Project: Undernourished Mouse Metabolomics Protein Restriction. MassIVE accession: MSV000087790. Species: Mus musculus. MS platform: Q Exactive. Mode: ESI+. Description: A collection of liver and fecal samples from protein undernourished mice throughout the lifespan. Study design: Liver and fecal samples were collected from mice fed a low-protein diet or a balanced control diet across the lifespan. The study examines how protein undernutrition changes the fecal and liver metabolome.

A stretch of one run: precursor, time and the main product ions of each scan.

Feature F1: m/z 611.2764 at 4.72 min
478.269;100.00 126.024;59.77 335.242;26.25 514.290;24.68 496.280;23.01 353.252;20.92 460.259;12.56 208.067;11.24 133.103;9.27 119.087;9.17 229.162;8.12 225.167;7.88 211.151;7.30 95.087;7.20

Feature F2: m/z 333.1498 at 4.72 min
283.112;100.00 241.101;96.24 301.123;74.51 226.077;37.26 255.116;28.27 213.105;21.66 240.092;16.28 229.100;15.54 198.081;12.82 212.096;10.55 227.121;8.74 225.069;6.48 55.019;5.82 185.110;5.15

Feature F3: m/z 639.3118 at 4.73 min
345.149;100.00 639.311;16.16 470.235;14.07 180.105;6.67 138.057;5.76 317.155;5.09 621.299;4.31 266.121;3.63 166.053;3.46 284.132;3.14 162.094;2.90 267.117;2.85 299.143;2.79 213.105;2.70

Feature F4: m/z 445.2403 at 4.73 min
137.062;100.00 72.082;65.38 250.147;55.27 267.174;46.07 445.240;42.38 179.073;13.22 249.164;3.10 320.119;2.65 151.078;2.02 89.061;1.93 122.038;1.63 89.109;1.60 114.093;1.46 55.055;1.39

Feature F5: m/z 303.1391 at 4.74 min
180.105;100.00 124.078;30.66 257.132;23.32 138.093;9.48 229.137;9.20 120.083;8.26 303.138;6.83 96.082;6.06 121.090;5.59 285.127;3.82 110.098;2.91 134.098;2.02 162.094;1.90 136.114;1.88

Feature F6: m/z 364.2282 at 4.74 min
148.078;100.00 166.089;81.30 319.170;46.90 194.084;45.48 301.159;36.16 273.163;15.92 107.051;13.43 134.062;8.44 336.196;6.97 110.062;6.54 124.077;6.44 291.175;6.37 106.067;6.32 176.073;6.31

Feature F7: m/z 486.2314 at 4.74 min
349.144;100.00 138.093;53.86 345.149;47.78 182.084;39.72 168.068;36.94 108.046;29.83 361.145;17.58 124.078;15.14 289.122;9.48 164.073;8.55 273.126;7.57 286.111;7.40 486.228;7.26 177.058;6.50

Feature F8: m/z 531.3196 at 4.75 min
478.269;100.00 126.024;70.31 460.258;43.41 335.241;42.55 514.290;30.66 496.279;22.46 208.067;19.17 317.231;14.53 253.162;12.33 227.146;12.08 235.152;11.99 209.136;11.91 157.104;11.63 353.252;11.00

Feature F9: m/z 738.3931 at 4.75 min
70.066;100.00 120.083;78.91 86.098;60.30 300.196;53.47 136.078;36.69 169.099;26.15 141.104;22.34 249.163;12.66 411.209;9.45 738.392;8.49 277.158;7.92 217.101;7.67 274.122;6.46 84.082;5.76

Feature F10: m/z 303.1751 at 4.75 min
180.105;100.00 124.078;30.81 257.132;16.47 138.093;9.60 303.175;7.68 120.083;7.54 285.127;7.50 121.090;6.55 229.137;6.54 96.082;5.00 243.116;2.58 162.094;2.34 134.098;2.11 136.114;1.99

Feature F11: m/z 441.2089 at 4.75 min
177.057;100.00 145.031;57.32 265.158;31.18 117.035;21.08 149.062;7.03 89.040;5.33 441.207;5.03 291.138;2.98 72.082;2.69 248.132;2.50 89.109;1.48 134.038;1.39

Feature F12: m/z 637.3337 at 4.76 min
148.078;100.00 166.089;81.49 319.170;76.27 194.084;43.97 301.159;27.98 273.163;15.99 134.062;8.97 124.078;6.50 106.067;6.08 176.074;5.91 291.174;5.17 135.070;4.28 149.086;3.51 132.083;3.50
